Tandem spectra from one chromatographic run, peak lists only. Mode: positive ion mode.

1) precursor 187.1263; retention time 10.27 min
strong (>30%): 187.1271 88.0225 104.9931
medium (5-30%): 83.0864
weak (<5%): 142.0690

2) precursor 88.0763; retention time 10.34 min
strong (>30%): 88.0766
medium (5-30%): 72.0818 70.0662 72.0454
weak (<5%): 71.0695

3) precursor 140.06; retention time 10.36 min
strong (>30%): 116.9866 98.9761 134.9970
medium (5-30%): 140.0570 112.0876 56.9659 85.0770 113.0464 71.9529
weak (<5%): 98.0722 70.0410 117.9900

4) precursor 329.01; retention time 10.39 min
strong (>30%): 98.9850 174.9928
medium (5-30%): 176.9901 252.9986 251.0013
weak (<5%): 247.0054 104.9929 329.0065

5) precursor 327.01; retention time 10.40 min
strong (>30%): 98.9850 174.9928
medium (5-30%): 251.0011
weak (<5%): 327.0075

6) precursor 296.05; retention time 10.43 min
strong (>30%): 250.9888 269.0358 184.0200
medium (5-30%): 240.0826 241.9895 88.0766
weak (<5%): 80.9487 223.9777 296.0484 288.1556 101.0603 108.8867 96.0751 64.9917

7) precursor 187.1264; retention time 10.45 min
strong (>30%): 187.1270 88.0225
medium (5-30%): 104.9931 83.0865 142.0692
weak (<5%): 105.0491

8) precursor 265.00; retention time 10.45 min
strong (>30%): 241.9883 223.9775 256.0041
weak (<5%): 237.9928 80.9489

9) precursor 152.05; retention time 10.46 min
strong (>30%): 152.0479
medium (5-30%): 59.0741 58.0663
weak (<5%): 89.0606 134.0602 111.0674 109.0657 59.0502

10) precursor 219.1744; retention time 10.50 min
strong (>30%): 219.1751
medium (5-30%): 205.1593
weak (<5%): 90.0560 85.0296 203.1441 147.0654 134.9657 129.0547 108.0710 54.0306

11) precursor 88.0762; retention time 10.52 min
strong (>30%): 88.0766
medium (5-30%): 70.0662 72.0818 72.0454

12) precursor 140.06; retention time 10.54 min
strong (>30%): 116.9866 98.9762 134.9970
medium (5-30%): 140.0573 112.0876 85.0770 56.9659 113.0466 98.0722
weak (<5%): 71.9529 70.0410 117.9905 136.0011

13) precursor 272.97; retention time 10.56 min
strong (>30%): 272.9706 223.0972 181.0867
weak (<5%): 268.9420 168.9368 82.9225 80.9489

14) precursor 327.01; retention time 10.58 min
strong (>30%): 98.9850 174.9929
medium (5-30%): 251.0010
weak (<5%): 327.0096

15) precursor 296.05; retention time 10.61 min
strong (>30%): 184.0201 240.0827 250.9890 269.0345
medium (5-30%): 88.0766
weak (<5%): 263.0888 236.7677 80.9491 268.7881 223.9787 204.8322 112.8653 197.9615 77.8976

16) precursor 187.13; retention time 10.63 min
strong (>30%): 187.1271 88.0225 104.9931
medium (5-30%): 83.0866
weak (<5%): 142.0695 105.0487 130.9393 89.0259

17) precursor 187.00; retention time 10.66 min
strong (>30%): 88.0225 104.9931
medium (5-30%): 83.0865 142.0689
weak (<5%): 105.0488 181.0288 163.0184

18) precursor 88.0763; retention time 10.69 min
strong (>30%): 88.0766 72.0818
medium (5-30%): 70.0662 72.0455

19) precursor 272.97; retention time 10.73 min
strong (>30%): 272.9706 223.0973 181.0865
weak (<5%): 163.0764 210.1100

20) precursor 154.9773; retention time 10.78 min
strong (>30%): 149.9725 131.9620
medium (5-30%): 95.0612 154.9779 69.9620

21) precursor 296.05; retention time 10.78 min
strong (>30%): 184.0199 240.0823 250.9891
medium (5-30%): 269.0350 88.0767
weak (<5%): 232.9640 212.8696 137.9615 95.9544 53.0113

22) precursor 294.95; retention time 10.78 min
strong (>30%): 294.9528
medium (5-30%): 184.0198 250.9892 269.0359 240.0831
weak (<5%): 157.0499 203.0904 88.0765 212.8653 257.9766 125.1387 50.9408 53.9839 53.0226

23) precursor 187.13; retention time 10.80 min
strong (>30%): 187.1269 88.0224 104.9931
medium (5-30%): 83.0864
weak (<5%): 105.0488 142.0689

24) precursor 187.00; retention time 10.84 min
strong (>30%): 104.9931 88.0225
medium (5-30%): 83.0864 142.0694
weak (<5%): 105.0488 181.0286 163.0195

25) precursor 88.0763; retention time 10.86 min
strong (>30%): 88.0766 72.0818
medium (5-30%): 70.0662 72.0454

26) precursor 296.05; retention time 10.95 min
strong (>30%): 184.0197 240.0824 250.9884
medium (5-30%): 269.0354 88.0767
weak (<5%): 267.1748 81.1042

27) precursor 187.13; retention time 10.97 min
strong (>30%): 187.1269 104.9930 88.0224
medium (5-30%): 83.0864
weak (<5%): 142.0690 105.9963

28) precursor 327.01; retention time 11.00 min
strong (>30%): 98.9849 174.9927
medium (5-30%): 251.0008

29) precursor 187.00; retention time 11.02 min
strong (>30%): 104.9930 88.0224
medium (5-30%): 83.0864
weak (<5%): 142.0690 163.0188 130.9388 105.0487

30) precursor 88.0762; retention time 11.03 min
strong (>30%): 88.0765 72.0818
medium (5-30%): 70.0661 72.0454

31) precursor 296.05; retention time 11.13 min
strong (>30%): 184.0198 240.0826 250.9892
medium (5-30%): 269.0357 88.0766 232.9653
weak (<5%): 74.0041 244.8986 170.8326 256.9383 219.1525 95.0656 80.0433 52.0476

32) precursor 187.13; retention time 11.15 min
strong (>30%): 187.1269 104.9930 88.0224
medium (5-30%): 83.0865
weak (<5%): 142.0689 105.0487

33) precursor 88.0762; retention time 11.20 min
strong (>30%): 88.0765 72.0817
medium (5-30%): 70.0661 72.0453

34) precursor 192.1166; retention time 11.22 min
strong (>30%): 148.1274 192.1174 88.1067
medium (5-30%): 130.1169 102.1222 59.0502 87.1114
weak (<5%): 107.9676 149.1311

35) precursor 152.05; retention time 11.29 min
strong (>30%): 152.0477
medium (5-30%): 59.0740 58.0662
weak (<5%): 89.0605 109.0653

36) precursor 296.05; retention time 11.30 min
strong (>30%): 184.0198 240.0827 250.9890
medium (5-30%): 269.0358 88.0765 232.9671
weak (<5%): 59.0503 58.9803 122.9712 81.1072

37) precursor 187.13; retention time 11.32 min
strong (>30%): 104.9930 187.1268 88.0224
medium (5-30%): 83.0865
weak (<5%): 142.0690 105.0486

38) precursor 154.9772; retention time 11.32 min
strong (>30%): 149.9724 131.9619 95.0612
medium (5-30%): 154.9781
weak (<5%): 109.1018 69.9620 58.0662 131.9307

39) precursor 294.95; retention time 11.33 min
strong (>30%): 294.9525
medium (5-30%): 184.0196 250.9887 240.0827 157.0500 269.0347
weak (<5%): 88.0765 203.0930 120.1395 58.8878

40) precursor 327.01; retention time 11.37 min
strong (>30%): 98.9850 174.9928
medium (5-30%): 251.0008

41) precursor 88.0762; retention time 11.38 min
strong (>30%): 88.0766
medium (5-30%): 72.0818 70.0661 72.0454

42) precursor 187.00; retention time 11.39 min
strong (>30%): 104.9930 88.0224
medium (5-30%): 83.0864
weak (<5%): 142.0689 105.0489

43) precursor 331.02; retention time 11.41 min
strong (>30%): 59.0615 98.9850 176.9899
medium (5-30%): 272.9713 174.9925 252.9982 60.0567
weak (<5%): 254.9949 304.0126 104.9933

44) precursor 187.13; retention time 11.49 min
strong (>30%): 104.9931 187.1270 88.0225
medium (5-30%): 83.0865
weak (<5%): 142.0690 105.0488

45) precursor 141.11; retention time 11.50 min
strong (>30%): 141.1139 112.0876
medium (5-30%): 85.0769 116.9866 98.9761 134.9969 98.0721 58.0662
weak (<5%): 71.0615 119.0196 113.0911 56.9658 117.9900 74.0974 136.0002 99.9794 71.9529

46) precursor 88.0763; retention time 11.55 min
strong (>30%): 88.0766
medium (5-30%): 72.0818 70.0662 72.0454
weak (<5%): 71.0694

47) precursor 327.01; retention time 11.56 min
strong (>30%): 98.9850 174.9929
medium (5-30%): 251.0010
weak (<5%): 327.0081

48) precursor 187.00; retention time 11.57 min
strong (>30%): 104.9930 88.0224
medium (5-30%): 83.0864 163.0186
weak (<5%): 181.0292 142.0690

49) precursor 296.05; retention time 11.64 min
strong (>30%): 184.0200 240.0827 250.9893
medium (5-30%): 88.0768 269.0356 232.9657
weak (<5%): 262.1543 241.9870 192.9906 117.0920

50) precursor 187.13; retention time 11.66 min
strong (>30%): 187.1269 88.0224 104.9930
medium (5-30%): 83.0863
weak (<5%): 142.0688 105.0487

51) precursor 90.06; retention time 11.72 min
strong (>30%): 72.0818 72.0454
medium (5-30%): 73.0851
weak (<5%): 61.0294

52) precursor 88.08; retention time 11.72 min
strong (>30%): 88.0766 72.0818
medium (5-30%): 70.0661 72.0454

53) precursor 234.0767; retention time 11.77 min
strong (>30%): 234.0778 144.9935
medium (5-30%): 217.1079 112.0741
weak (<5%): 173.0810 179.1067 88.0224

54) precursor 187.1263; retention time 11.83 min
strong (>30%): 187.1270 88.0225 104.9930
medium (5-30%): 83.0865 164.0235
weak (<5%): 105.0489 142.0691

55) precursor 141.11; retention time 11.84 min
strong (>30%): 141.1140 112.0876
medium (5-30%): 85.0770 116.9866 98.0721 98.9762 134.9970 71.0615 58.0663
weak (<5%): 119.0192 117.9899 99.9795 113.0912 56.9658 74.0972 136.0002

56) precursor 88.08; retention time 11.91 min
strong (>30%): 88.0766
medium (5-30%): 72.0818 70.0662 72.0454

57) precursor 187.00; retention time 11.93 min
strong (>30%): 104.9931 88.0225
medium (5-30%): 83.0866
weak (<5%): 142.0692 181.0300 105.0489 163.0189

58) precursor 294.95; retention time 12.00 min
strong (>30%): 294.9526
medium (5-30%): 184.0198 250.9888 240.0821 269.0354
weak (<5%): 88.0766 225.0440 157.0504 236.9996 203.0930 244.1333 73.0059 59.9554

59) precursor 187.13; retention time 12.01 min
strong (>30%): 104.9931 187.1270 88.0224
medium (5-30%): 83.0864
weak (<5%): 142.0690 105.0488

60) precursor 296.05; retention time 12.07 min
strong (>30%): 184.0198 240.0831 269.0353
medium (5-30%): 250.9901 88.0766 203.8743 279.1839
weak (<5%): 182.0831

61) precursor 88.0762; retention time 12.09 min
strong (>30%): 88.0766
medium (5-30%): 72.0818 70.0662 72.0454
weak (<5%): 68.0507

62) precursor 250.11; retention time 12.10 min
strong (>30%): 250.1081 241.9882
medium (5-30%): 223.9775
weak (<5%): 98.9850

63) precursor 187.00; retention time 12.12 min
strong (>30%): 104.9931 88.0225
medium (5-30%): 83.0864 163.0190 142.0690
weak (<5%): 181.0294 105.0488

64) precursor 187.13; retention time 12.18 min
strong (>30%): 104.9930 187.1268 88.0224
medium (5-30%): 83.0865
weak (<5%): 142.0690 105.9963

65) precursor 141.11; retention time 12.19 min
strong (>30%): 141.1139 112.0876
medium (5-30%): 85.0769 116.9865 98.0721 134.9970 98.9760 58.0663
weak (<5%): 119.0194 71.0615 117.9899 99.9794 136.0004 74.0974 113.0911

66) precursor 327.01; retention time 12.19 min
strong (>30%): 98.9850 174.9928
medium (5-30%): 251.0009

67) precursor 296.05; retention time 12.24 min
strong (>30%): 184.0198 240.0823 250.9888 269.0356
medium (5-30%): 88.0765 128.9539
weak (<5%): 219.1929 253.9594 122.9820 69.9576 274.0073 87.0449 281.0086

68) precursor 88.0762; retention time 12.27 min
strong (>30%): 88.0766
medium (5-30%): 72.0818 70.0661 72.0454

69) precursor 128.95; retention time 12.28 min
strong (>30%): 87.0674 128.9540
medium (5-30%): 62.9827 70.0410 84.0786
weak (<5%): 83.0863 69.0708 86.0971 112.0506

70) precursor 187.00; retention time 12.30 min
strong (>30%): 104.9931 88.0224
medium (5-30%): 83.0865
weak (<5%): 163.0188 181.0293 142.0688

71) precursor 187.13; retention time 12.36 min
strong (>30%): 187.1269 104.9930 88.0224
medium (5-30%): 83.0864
weak (<5%): 142.0689 105.0489

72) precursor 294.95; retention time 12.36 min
strong (>30%): 294.9525
medium (5-30%): 184.0196 240.0826 157.0501 250.9888 269.0356
weak (<5%): 203.0921 128.9540 86.9246

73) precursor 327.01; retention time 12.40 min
strong (>30%): 98.9849 174.9927
medium (5-30%): 251.0010
weak (<5%): 327.0078

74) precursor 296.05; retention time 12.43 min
strong (>30%): 184.0198 240.0823 250.9893
medium (5-30%): 269.0357 88.0766 128.9537
weak (<5%): 206.0952 149.0232 138.9085 103.0490 244.1771 94.1269 55.9864

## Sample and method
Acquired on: Q Exactive
Preparation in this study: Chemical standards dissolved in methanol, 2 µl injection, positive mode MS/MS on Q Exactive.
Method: positive mode MS/MS, Q Exactive, 2 µl injection
Material: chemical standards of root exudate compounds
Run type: standard
Extract: methanol
Dataset: Library of exudate compounds
Accession: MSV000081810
